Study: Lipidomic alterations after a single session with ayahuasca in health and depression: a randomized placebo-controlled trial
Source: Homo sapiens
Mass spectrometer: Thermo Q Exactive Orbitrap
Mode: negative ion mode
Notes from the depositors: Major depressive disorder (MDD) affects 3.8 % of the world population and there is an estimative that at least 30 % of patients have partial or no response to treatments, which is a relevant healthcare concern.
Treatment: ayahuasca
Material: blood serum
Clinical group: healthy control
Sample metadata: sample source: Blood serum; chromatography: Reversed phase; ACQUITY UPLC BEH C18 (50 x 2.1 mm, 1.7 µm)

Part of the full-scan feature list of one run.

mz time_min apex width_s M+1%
116.080 3.29 7.8e4 71 -
253.144 3.29 6.9e4 13 -
367.886 3.29 6.9e4 30 -
373.898 3.31 2.6e5 107 -
270.899 3.31 1.3e5 76 -
434.932 3.31 1.2e5 35 -
424.856 3.31 1.1e5 49 -
257.103 3.31 9.9e4 10 -
127.997 3.31 7.1e4 16 -
272.923 3.31 6.2e4 15 -
538.998 3.33 1.9e5 43 -
203.983 3.33 1.7e5 33 -
225.113 3.33 7.6e4 44 -
123.056 3.33 6.5e4 12 -
412.895 3.34 2.1e5 36 -
412.950 3.34 1.1e5 32 -
217.108 3.34 6.9e4 18 -
172.106 3.34 6.4e4 12 -
357.192 3.34 6.2e4 19 -
267.233 3.36 1.7e5 10 -
122.025 3.36 8.4e4 8 -
492.961 3.36 6.9e4 9 -
165.019 3.36 6.3e4 9 -
287.911 3.37 3.2e5 150 -
224.993 3.37 1.7e5 46 -
256.919 3.37 1.6e5 95 -
216.986 3.37 1.2e5 21 -
217.013 3.38 3.4e5 32 -
375.996 3.38 3.0e5 29 18
614.984 3.38 1.5e5 22 -
201.033 3.38 1.1e5 12 -
276.931 3.38 1.1e5 43 -
339.290 3.38 7.2e4 18 -
173.045 3.38 6.8e4 11 -
216.994 3.39 3.3e5 40 -
441.018 3.39 3.2e5 22 -
217.089 3.39 2.0e5 18 -
219.999 3.39 1.0e5 31 -
568.948 3.39 9.2e4 32 -
139.023 3.39 7.1e4 24 -
478.984 3.39 7.0e4 23 -
149.009 3.39 6.7e4 16 -
318.995 3.40 3.8e5 21 19
189.007 3.40 1.6e5 14 -
392.893 3.40 1.3e5 18 -
301.011 3.40 1.2e5 35 -
299.150 3.40 7.4e4 47 -
314.915 3.42 3.1e5 22 28
216.919 3.42 2.1e5 10 -
330.947 3.42 1.7e5 40 -
408.870 3.42 1.7e5 39 -
289.909 3.42 1.4e5 106 -
457.999 3.42 1.1e5 20 -
401.999 3.42 9.8e4 12 -
178.951 3.42 8.1e4 15 -
188.005 3.42 7.9e4 18 -
169.017 3.42 7.4e4 10 -
285.026 3.43 3.2e5 20 -
532.981 3.43 2.1e5 27 -
269.013 3.43 2.0e5 20 -
428.915 3.43 1.1e5 35 -
178.978 3.43 9.7e4 23 -
345.034 3.43 9.6e4 12 -
274.962 3.43 9.3e4 35 -
353.929 3.43 8.6e4 40 -
412.937 3.43 7.6e4 18 -
552.970 3.43 6.8e4 7 -
379.004 3.44 3.6e5 11 29
343.037 3.44 3.0e5 14 -
476.985 3.44 2.7e5 18 27
517.003 3.44 1.5e5 18 -
125.900 3.44 1.3e5 23 -
344.039 3.44 1.2e5 16 -
442.020 3.44 1.0e5 16 -
194.928 3.44 9.9e4 40 -
249.150 3.44 7.2e4 14 -
214.833 3.44 7.1e4 9 -
394.981 3.45 3.7e5 18 20
174.992 3.45 3.0e5 37 -
360.977 3.45 2.7e5 31 -
365.031 3.45 2.3e5 24 34
336.952 3.45 2.1e5 21 -
217.017 3.45 1.8e5 18 -
216.916 3.45 1.8e5 11 -
476.278 3.45 1.7e5 6 -
237.950 3.45 1.1e5 77 -
510.918 3.45 9.9e4 10 -
537.347 3.45 8.4e4 48 -
206.980 3.45 7.9e4 40 -
184.010 3.45 7.8e4 18 -
338.913 3.45 7.0e4 4 -
334.897 3.46 2.8e5 141 -
378.985 3.46 1.5e5 18 -
157.036 3.46 1.4e5 17 -
336.894 3.46 1.3e5 80 -
550.840 3.46 9.8e4 54 -
194.982 3.46 9.5e4 23 -
212.928 3.46 6.5e4 17 -
366.886 3.48 2.8e5 141 -
217.087 3.48 2.1e5 14 -
264.946 3.48 1.8e5 54 -
302.999 3.48 1.4e5 26 -
222.976 3.48 1.2e5 20 -
444.864 3.48 9.6e4 28 -
316.912 3.48 9.0e4 10 -
189.980 3.48 7.9e4 16 -
354.908 3.48 7.5e4 16 -
274.879 3.48 7.1e4 10 -
201.101 3.48 6.9e4 19 -
284.030 3.49 3.8e5 24 -
176.981 3.49 2.2e5 17 -
216.989 3.49 2.0e5 12 -
203.991 3.49 1.9e5 36 -
354.925 3.49 7.0e4 16 -
518.006 3.49 6.9e4 7 -
153.039 3.49 6.8e4 4 -
136.936 3.49 6.4e4 17 -
330.893 3.50 3.0e5 29 -
400.998 3.50 2.7e5 33 -
344.999 3.50 2.2e5 19 -
490.873 3.50 1.2e5 38 -
451.875 3.50 1.1e5 84 -
159.015 3.50 9.9e4 31 -
225.149 3.50 8.5e4 18 -
271.926 3.50 7.3e4 26 -
363.008 3.50 6.6e4 7 -
315.927 3.51 4.0e5 173 -
268.901 3.51 2.6e5 150 -
442.866 3.51 1.4e5 105 -
367.886 3.51 1.2e5 8 -
523.020 3.51 1.0e5 14 -
375.166 3.51 7.3e4 14 -
416.974 3.51 6.2e4 13 -
141.011 3.53 2.3e5 27 -
348.876 3.53 1.9e5 125 -
201.016 3.53 1.3e5 16 -
356.977 3.53 1.1e5 82 -
406.936 3.53 8.8e4 92 -
469.885 3.54 2.6e5 112 -
599.007 3.54 6.9e4 12 -
390.914 3.55 2.2e5 40 -
165.041 3.55 9.8e4 77 -
472.917 3.55 9.5e4 32 -
355.011 3.55 7.7e4 21 -
309.032 3.56 8.2e4 23 -
220.011 3.56 7.8e4 11 -
313.165 3.56 7.2e4 15 -
123.056 3.56 7.1e4 48 -
433.955 3.57 1.5e5 86 -
140.986 3.57 1.1e5 110 -
293.945 3.57 8.4e4 6 -
117.056 3.57 7.5e4 22 -
339.290 3.57 7.2e4 13 -
229.144 3.57 6.7e4 15 -
154.015 3.57 6.6e4 10 -
543.284 3.59 9.4e4 27 -
254.907 3.59 7.4e4 18 -
279.039 3.60 8.2e4 27 -
127.997 3.60 7.7e4 9 -
209.934 3.61 2.0e5 168 -
406.936 3.61 7.4e4 10 -
346.879 3.62 3.8e5 176 -
295.920 3.62 2.1e5 126 -
305.249 3.62 1.4e5 6 -
142.910 3.62 8.8e4 17 -
167.071 3.62 6.3e4 10 -
216.989 3.64 1.7e5 8 -
468.837 3.64 1.0e5 32 -
300.081 3.64 1.0e5 13 -
418.955 3.64 7.6e4 23 -
319.033 3.64 6.4e4 5 -
169.017 3.65 7.8e4 6 -
251.148 3.65 6.9e4 12 -
494.828 3.65 6.7e4 4 -
259.119 3.65 6.4e4 17 -
140.973 3.66 9.2e4 18 -
318.037 3.66 6.6e4 14 -
225.113 3.67 7.6e4 52 -
376.944 3.68 7.6e4 18 -
189.980 3.70 7.3e4 18 -
240.945 3.71 6.7e4 13 -
364.928 3.72 1.1e5 66 -
125.900 3.72 1.0e5 5 -
122.025 3.72 6.6e4 8 -
230.934 3.72 6.3e4 35 -
125.900 3.75 9.9e4 4 -
223.798 3.75 7.5e4 81 -
215.165 3.76 6.7e4 9 -
139.023 3.77 7.9e4 20 -
214.833 3.77 6.4e4 7 -
227.092 3.77 6.4e4 18 -
316.912 3.78 6.3e4 7 -
303.145 3.78 6.2e4 12 -
293.946 3.80 8.1e4 41 -
217.088 3.81 1.3e5 17 -
406.936 3.83 9.3e4 46 -
169.017 3.83 7.2e4 28 -
414.873 3.84 8.5e4 63 -
241.181 3.86 8.3e4 108 -
253.145 3.86 7.6e4 23 -
